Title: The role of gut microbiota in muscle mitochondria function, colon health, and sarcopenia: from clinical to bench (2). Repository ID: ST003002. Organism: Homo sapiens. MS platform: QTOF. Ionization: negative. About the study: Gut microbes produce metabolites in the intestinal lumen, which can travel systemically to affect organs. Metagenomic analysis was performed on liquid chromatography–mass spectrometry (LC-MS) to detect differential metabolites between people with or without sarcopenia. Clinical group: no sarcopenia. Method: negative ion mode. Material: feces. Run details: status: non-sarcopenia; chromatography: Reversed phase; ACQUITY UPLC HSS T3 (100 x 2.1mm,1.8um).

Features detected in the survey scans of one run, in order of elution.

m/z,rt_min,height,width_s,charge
241.082,1.86,4.4e2,2,-
378.917,1.86,3.8e2,55,-
175.061,1.86,3.6e2,4,-
119.947,1.89,3.2e2,9,-
243.898,1.89,7.7e2,19,-
108.046,1.89,7.3e2,5,-
343.129,1.89,4.9e2,3,-
241.920,1.89,4.5e2,4,-
286.002,1.90,4.4e2,5,-
198.907,1.92,3.5e2,11,-
175.025,1.92,3.1e2,4,-
146.939,1.94,2.9e2,4,-
240.051,1.94,4.0e2,5,-
115.041,1.95,4.2e2,19,-
254.949,1.95,2.8e2,3,-
229.082,1.96,4.1e2,3,-
393.892,1.96,2.8e2,5,-
307.082,1.99,3.7e2,2,-
214.880,1.99,2.8e2,5,-
161.082,2.01,5.7e2,4,-
229.003,2.01,4.7e2,3,-
232.028,2.01,3.9e2,5,-
250.984,2.03,9.3e2,4,-
158.082,2.03,5.5e2,3,-
231.978,2.03,5.4e2,4,-
116.051,2.03,4.1e2,3,-
266.950,2.03,4.0e2,2,-
281.913,2.03,3.9e2,3,-
220.930,2.03,3.3e2,2,-
295.870,2.04,7.2e2,3,-
59.015,2.04,4.2e2,19,-
216.012,2.04,6.0e2,4,-
146.082,2.05,6.8e2,3,-
306.991,2.05,4.5e2,2,-
342.968,2.06,5.1e2,2,-
297.084,2.06,4.8e2,2,-
380.941,2.06,4.4e2,2,-
378.943,2.06,4.2e2,2,-
97.960,2.07,4.6e2,21,-
162.806,2.07,4.0e2,6,-
283.264,2.08,2.6e2,3,-
395.134,2.09,9.4e2,4,-
168.887,2.10,9.1e2,104,-
185.875,2.12,3.9e2,8,-
170.884,2.14,7.3e2,15,-
167.909,2.14,3.1e2,8,-
117.056,2.15,5.1e2,5,-
254.949,2.15,4.3e2,14,-
203.056,2.15,3.8e2,4,-
359.128,2.15,3.7e2,2,-
983.990,2.16,2.8e2,6,-
184.884,2.17,5.3e2,59,-
216.088,2.17,5.3e2,5,-
315.084,2.19,4.9e2,5,-
119.947,2.19,3.3e2,15,-
198.907,2.19,3.9e2,11,-
189.077,2.20,7.0e2,4,-
236.056,2.20,5.2e2,4,-
167.881,2.20,3.0e2,3,-
493.156,2.20,2.4e2,3,-
115.040,2.21,3.2e2,3,-
283.263,2.21,3.1e2,5,-
189.858,2.22,5.2e2,136,-
214.880,2.22,4.8e2,20,-
143.071,2.22,3.1e2,6,-
224.826,2.23,6.3e2,216,-
208.930,2.23,2.9e2,3,-
379.139,2.24,4.7e2,3,-
186.023,2.24,4.5e2,3,-
142.033,2.24,7.4e2,4,-
187.061,2.24,5.3e2,5,-
132.046,2.26,7.9e2,3,-
364.871,2.27,9.5e2,3,-
366.869,2.27,9.0e2,3,-
222.040,2.27,8.9e2,3,-
251.030,2.27,7.1e2,4,-
176.035,2.27,5.6e2,4,-
285.036,2.27,5.3e2,3,-
325.995,2.27,4.9e2,2,-
264.004,2.27,4.7e2,2,-
291.023,2.27,4.7e2,3,-
413.097,2.27,4.2e2,2,-
204.030,2.27,4.0e2,3,-
135.045,2.28,6.5e2,4,-
471.208,2.28,5.2e2,7,-
320.007,2.28,4.2e2,2,-
241.108,2.30,7.3e2,2,-
346.900,2.31,4.6e2,2,-
113.989,2.31,3.0e2,6,-
124.041,2.32,8.2e2,3,-
344.903,2.32,3.9e2,2,-
245.896,2.32,2.8e2,5,-
173.082,2.33,3.2e2,3,-
146.939,2.33,2.8e2,4,-
99.927,2.33,2.5e2,4,-
181.839,2.34,3.4e2,6,-
186.883,2.34,2.6e2,5,-
271.082,2.35,4.7e2,4,-
227.903,2.35,3.7e2,5,-
207.107,2.36,4.3e2,2,-
220.846,2.37,3.1e2,9,-
116.050,2.38,4.3e2,2,-
115.041,2.38,3.8e2,4,-
117.055,2.39,4.8e2,4,-
109.030,2.39,5.2e2,7,-
107.015,2.39,5.1e2,5,-
265.000,2.39,3.0e2,2,-
167.034,2.40,9.1e2,3,-
81.035,2.40,5.0e2,2,-
166.865,2.40,2.5e2,2,-
305.891,2.41,9.6e2,2,-
271.912,2.41,6.9e2,3,-
255.050,2.41,5.5e2,2,-
192.031,2.43,5.5e2,11,-
79.020,2.43,3.7e2,5,-
119.947,2.43,3.3e2,13,-
360.108,2.44,3.6e2,2,-
545.158,2.44,3.3e2,4,-
245.895,2.45,3.8e2,7,-
130.943,2.46,3.3e2,18,-
181.839,2.47,3.7e2,8,-
269.066,2.47,3.6e2,2,-
167.908,2.47,3.6e2,4,-
181.050,2.48,3.2e2,3,-
124.891,2.48,2.8e2,6,-
185.875,2.48,3.2e2,6,-
357.083,2.52,1.0e3,3,-
267.937,2.52,4.8e2,4,-
82.954,2.52,4.1e2,79,-
241.071,2.53,4.9e2,3,-
255.936,2.53,4.1e2,24,-
188.036,2.53,8.7e2,4,-
174.020,2.53,6.4e2,12,-
220.846,2.54,3.3e2,10,-
119.037,2.55,2.8e2,5,-
214.880,2.56,3.5e2,7,-
227.904,2.57,3.9e2,9,-
360.108,2.58,8.8e2,3,-
324.023,2.59,8.9e2,3,-
209.068,2.61,5.5e2,2,-
187.061,2.63,3.7e2,4,-
121.030,2.63,3.3e2,6,-
181.839,2.63,3.4e2,19,-
201.025,2.63,2.8e2,4,-
159.066,2.63,2.7e2,5,-
186.856,2.64,3.5e2,3,-
955.969,2.64,2.5e2,6,-
187.861,2.67,6.7e2,132,-
130.944,2.68,3.4e2,8,-
167.071,2.68,6.8e2,2,-
198.907,2.68,5.1e2,43,-
166.866,2.68,3.7e2,15,-
203.833,2.68,3.4e2,17,-
317.928,2.69,7.2e2,2,-
319.925,2.69,6.1e2,2,-
325.006,2.69,5.0e2,2,-
162.810,2.69,4.4e2,3,-
203.092,2.69,3.5e2,8,-
181.938,2.70,2.4e2,4,-
97.961,2.71,3.4e2,10,-
169.078,2.71,3.3e2,4,-
194.956,2.71,2.8e2,8,-
145.051,2.72,7.3e2,3,-
186.856,2.72,3.6e2,4,-
298.140,2.73,4.7e2,2,-
245.895,2.73,3.7e2,11,-
119.037,2.73,3.3e2,9,-
197.765,2.74,4.4e2,4,-
185.875,2.74,3.7e2,10,-
201.025,2.74,3.1e2,5,-
365.135,2.75,5.5e2,5,-
254.949,2.76,4.2e2,38,-
514.892,2.76,3.4e2,8,-
219.124,2.77,4.4e2,2,-
983.989,2.78,2.9e2,6,-
341.892,2.78,9.8e2,2,-
95.051,2.78,5.6e2,2,-
226.035,2.79,9.3e2,3,-
151.040,2.80,4.9e2,3,-
185.083,2.81,3.1e2,10,-
208.061,2.82,3.7e2,2,-
145.051,2.83,1.0e3,3,-
101.061,2.83,3.7e2,2,-
82.954,2.84,5.1e2,34,-
165.020,2.84,4.6e2,16,-
224.056,2.84,3.9e2,3,-
138.056,2.85,8.9e2,3,-
139.873,2.85,2.9e2,6,-
393.893,2.85,2.8e2,5,-
223.846,2.86,7.1e2,63,-
135.045,2.86,2.7e2,10,-
243.124,2.86,2.7e2,2,-
190.014,2.87,4.3e2,2,-
255.935,2.87,3.4e2,3,-
186.857,2.88,3.2e2,3,-
983.991,2.88,2.8e2,4,-
187.098,2.89,5.0e2,40,-
166.866,2.89,4.1e2,17,-
97.960,2.90,3.4e2,8,-
955.968,2.90,2.6e2,15,-
209.949,2.92,7.1e2,35,-
215.083,2.93,4.4e2,2,-
99.926,2.93,4.1e2,7,-
283.263,2.93,3.4e2,8,-
363.940,2.93,2.6e2,4,-
284.150,2.93,1.0e3,2,-
119.037,2.93,3.5e2,5,-
220.847,2.94,3.6e2,9,-
267.065,2.95,9.3e2,9,-
206.046,2.95,5.5e2,2,-
255.936,2.95,3.0e2,3,-
313.071,2.97,8.7e2,5,-
269.081,2.97,5.5e2,10,-
214.880,2.97,2.9e2,5,-
201.024,2.98,4.0e2,7,-
393.892,2.98,2.6e2,5,-
279.859,2.98,6.4e2,3,-
281.856,2.98,6.3e2,3,-
115.041,2.98,2.7e2,3,-
172.099,2.99,5.1e2,2,-
185.875,2.99,3.5e2,2,-
217.853,3.01,3.5e2,6,-
307.085,3.02,7.4e2,4,-
137.025,3.02,5.5e2,4,-
93.035,3.02,4.1e2,3,-
267.087,3.02,3.9e2,2,-
355.045,3.02,3.9e2,6,-
265.085,3.03,8.5e2,3,-
241.041,3.03,8.0e2,4,-
347.917,3.03,6.2e2,3,-
82.071,3.03,5.8e2,2,-
367.170,3.03,5.3e2,2,-
389.153,3.03,5.2e2,2,-
225.113,3.03,4.6e2,3,-
341.071,3.03,4.2e2,2,-
160.041,3.03,4.2e2,2,-
983.991,3.03,3.2e2,16,-
263.103,3.04,8.8e2,3,-
203.092,3.04,5.9e2,2,-
158.847,3.04,4.4e2,217,-
344.045,3.04,3.6e2,3,-
226.036,3.06,3.2e2,2,-
564.264,3.07,7.8e2,2,-
243.123,3.07,2.8e2,3,-
97.066,3.08,5.3e2,2,-
169.049,3.08,5.1e2,3,-
287.058,3.08,3.8e2,3,-
248.009,3.08,3.5e2,2,-
955.969,3.08,3.1e2,9,-
245.035,3.09,7.9e2,4,-
116.051,3.09,3.1e2,2,-
107.051,3.12,5.9e2,2,-
313.878,3.12,5.1e2,2,-
311.881,3.12,4.9e2,3,-
233.893,3.12,3.7e2,2,-
215.092,3.12,3.4e2,4,-
184.884,3.13,3.4e2,4,-
210.901,3.14,3.5e2,5,-
223.845,3.15,6.7e2,36,-
165.020,3.16,5.1e2,11,-
383.098,3.16,4.7e2,2,-
194.956,3.16,3.2e2,7,-
167.035,3.17,4.8e2,3,-
564.264,3.17,3.7e2,2,-
181.839,3.17,3.7e2,10,-
283.264,3.20,2.5e2,3,-
241.117,3.21,4.2e2,2,-
245.895,3.21,4.1e2,33,-
184.882,3.21,4.1e2,10,-
287.103,3.21,3.4e2,2,-
361.092,3.22,5.9e2,3,-
254.949,3.22,3.2e2,15,-
315.086,3.22,3.2e2,3,-
499.254,3.22,6.4e2,2,-
359.077,3.22,5.9e2,4,-
313.071,3.22,5.8e2,5,-
357.062,3.22,5.7e2,5,-
258.819,3.22,2.1e2,5,-
236.056,3.23,5.2e2,3,-
301.164,3.23,3.3e2,2,-
405.119,3.24,4.8e2,2,-
275.113,3.24,4.3e2,3,-
291.989,3.24,2.6e2,4,-
412.032,3.25,9.6e2,2,-
450.005,3.25,7.3e2,2,-
343.129,3.25,5.2e2,2,-
370.148,3.25,4.8e2,2,-
225.113,3.27,7.2e2,4,-
167.035,3.27,6.0e2,2,-
243.081,3.28,4.9e2,2,-
220.847,3.28,3.8e2,6,-
198.809,3.28,2.4e2,4,-
215.093,3.29,9.8e2,4,-
217.108,3.30,8.7e2,4,-
135.046,3.30,3.5e2,6,-
217.850,3.30,3.3e2,4,-
232.975,3.31,3.6e2,16,-
173.013,3.31,2.9e2,4,-
187.098,3.32,2.9e2,4,-
145.862,3.32,5.0e2,76,-
129.056,3.32,3.6e2,10,-
115.077,3.34,5.3e2,2,-
131.071,3.34,5.3e2,3,-
181.050,3.34,3.9e2,2,-
165.020,3.34,3.4e2,5,-
137.025,3.34,3.4e2,5,-
151.040,3.36,8.7e2,3,-
106.043,3.36,7.3e2,3,-
335.925,3.36,6.8e2,3,-
270.989,3.36,5.4e2,2,-
337.922,3.36,4.1e2,2,-
111.046,3.36,4.0e2,2,-
393.893,3.36,3.2e2,15,-
315.875,3.37,8.9e2,3,-
233.043,3.37,5.9e2,3,-
236.017,3.37,5.3e2,2,-
345.108,3.37,4.6e2,2,-
208.999,3.37,4.5e2,2,-
317.139,3.37,3.9e2,2,-
109.030,3.37,3.7e2,2,-
184.882,3.37,3.1e2,3,-
194.956,3.38,3.1e2,3,-
172.098,3.39,4.7e2,2,-
471.150,3.40,9.0e2,3,-
557.844,3.40,7.9e2,2,-
523.865,3.40,7.3e2,2,-
492.974,3.41,9.0e2,3,-
519.871,3.41,7.7e2,3,-
459.011,3.41,7.0e2,3,-
559.842,3.41,6.3e2,2,-
546.254,3.41,4.1e2,3,-
494.971,3.42,8.2e2,3,-
981.016,3.42,4.2e2,161,-
185.082,3.42,3.1e2,5,-
1036.991,3.42,2.9e2,4,-
275.104,3.42,5.7e2,2,-
131.071,3.43,5.5e2,6,-
283.097,3.43,3.5e2,2,-
210.900,3.43,2.8e2,2,-
331.119,3.44,6.7e2,3,-
108.022,3.46,9.2e2,2,-
567.132,3.46,8.8e2,3,-
670.014,3.46,8.0e2,2,-
586.138,3.46,6.9e2,2,-
705.991,3.46,6.5e2,2,-
665.098,3.46,5.9e2,2,-
707.988,3.46,5.8e2,2,-
672.012,3.46,5.7e2,2,-
646.093,3.46,5.3e2,3,-
621.108,3.46,4.5e2,2,-
688.057,3.46,4.5e2,2,-
630.126,3.47,7.8e2,2,-
559.118,3.47,5.5e2,2,-
634.037,3.47,4.3e2,2,-
173.081,3.47,3.4e2,9,-
955.968,3.48,3.7e2,20,-
247.118,3.48,3.4e2,3,-
315.107,3.49,3.9e2,3,-
181.838,3.49,3.4e2,12,-
258.819,3.49,3.0e2,4,-
983.989,3.49,2.9e2,7,-
369.886,3.49,2.8e2,6,-
252.033,3.51,3.6e2,2,-
217.108,3.51,3.2e2,3,-
350.892,3.52,7.6e2,2,-
309.999,3.52,7.4e2,2,-
116.051,3.52,6.1e2,2,-
275.028,3.52,5.8e2,2,-
172.040,3.52,5.2e2,2,-
691.208,3.52,5.0e2,2,-
647.217,3.52,4.5e2,2,-
265.106,3.52,4.4e2,2,-
118.066,3.52,3.6e2,2,-
232.975,3.52,2.9e2,12,-
201.113,3.53,6.7e2,41,-
128.051,3.53,6.2e2,3,-
352.889,3.53,5.8e2,2,-
127.077,3.54,4.7e2,5,-
193.816,3.55,5.2e2,149,-
119.037,3.55,4.6e2,63,-
229.144,3.55,4.0e2,2,-
171.066,3.55,3.9e2,9,-
215.093,3.56,4.0e2,6,-
217.850,3.56,3.4e2,3,-
321.905,3.57,9.9e2,3,-
319.907,3.57,6.0e2,3,-
323.902,3.57,5.2e2,18,-
285.928,3.58,1.0e3,14,-
135.046,3.58,9.9e2,3,-
283.930,3.58,6.1e2,2,-
141.056,3.58,5.9e2,2,-
82.954,3.58,5.5e2,29,-
279.016,3.58,3.5e2,2,-
89.007,3.59,3.6e2,7,-
184.883,3.59,3.0e2,10,-
215.129,3.60,2.2e2,4,-
271.948,3.61,4.2e2,23,-
245.896,3.62,3.2e2,6,-
361.139,3.63,1.0e3,3,-
217.108,3.63,8.6e2,4,-
